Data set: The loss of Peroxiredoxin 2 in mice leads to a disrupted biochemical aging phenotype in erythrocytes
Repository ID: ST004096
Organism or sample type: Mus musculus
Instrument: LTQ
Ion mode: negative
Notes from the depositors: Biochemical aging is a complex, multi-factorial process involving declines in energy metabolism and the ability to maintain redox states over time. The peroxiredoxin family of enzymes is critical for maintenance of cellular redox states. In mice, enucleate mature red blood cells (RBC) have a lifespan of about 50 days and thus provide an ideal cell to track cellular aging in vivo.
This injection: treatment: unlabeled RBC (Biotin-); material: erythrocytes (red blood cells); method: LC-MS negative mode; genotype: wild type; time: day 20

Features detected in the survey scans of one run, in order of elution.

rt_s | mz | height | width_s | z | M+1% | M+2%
275 | 429.7 | 1.7e3 | 6 | - | - | -
275 | 507.8 | 1.5e3 | 4 | - | - | -
275 | 635.9 | 1.5e3 | 5 | - | - | -
275 | 651.6 | 1.5e3 | 2 | - | - | -
275 | 438.0 | 1.4e3 | 13 | - | - | -
275 | 536.5 | 1.4e3 | 6 | - | - | -
275 | 466.8 | 1.3e3 | 5 | - | - | -
275 | 475.9 | 3.1e3 | 3 | - | - | -
275 | 259.0 | 2.6e3 | 6 | - | - | -
275 | 365.1 | 2.3e3 | 3 | - | - | -
275 | 300.3 | 2.0e3 | 7 | - | - | -
275 | 540.1 | 1.9e3 | 5 | - | - | -
275 | 606.5 | 1.7e3 | 4 | - | - | -
275 | 431.4 | 1.6e3 | 6 | - | - | -
275 | 486.8 | 1.5e3 | 6 | - | - | -
275 | 347.2 | 1.5e3 | 8 | - | - | -
275 | 631.6 | 1.4e3 | 9 | - | - | -
276 | 400.3 | 3.5e3 | 4 | - | - | -
276 | 335.9 | 1.8e3 | 4 | - | - | -
276 | 674.5 | 1.7e3 | 4 | - | - | -
276 | 495.5 | 1.5e3 | 4 | - | - | -
276 | 352.6 | 1.4e3 | 2 | - | - | -
276 | 323.2 | 1.4e3 | 10 | - | - | -
276 | 316.6 | 5.2e3 | 9 | - | - | -
276 | 301.1 | 3.2e3 | 8 | - | - | -
276 | 232.1 | 3.1e3 | 6 | - | - | -
276 | 370.5 | 2.5e3 | 7 | - | - | -
276 | 331.6 | 2.3e3 | 3 | - | - | -
276 | 378.6 | 1.8e3 | 3 | - | - | -
276 | 406.5 | 1.6e3 | 3 | - | - | -
276 | 398.2 | 1.6e3 | 5 | - | - | -
276 | 574.7 | 1.5e3 | 8 | - | - | -
276 | 336.8 | 1.5e3 | 4 | - | - | -
276 | 388.6 | 1.3e3 | 7 | - | - | -
276 | 469.8 | 1.3e3 | 2 | - | - | -
276 | 262.2 | 3.4e3 | 4 | - | - | -
276 | 272.5 | 2.7e3 | 6 | - | - | -
276 | 530.8 | 2.2e3 | 3 | - | - | -
276 | 359.1 | 1.9e3 | 18 | - | - | -
276 | 424.4 | 1.6e3 | 5 | - | - | -
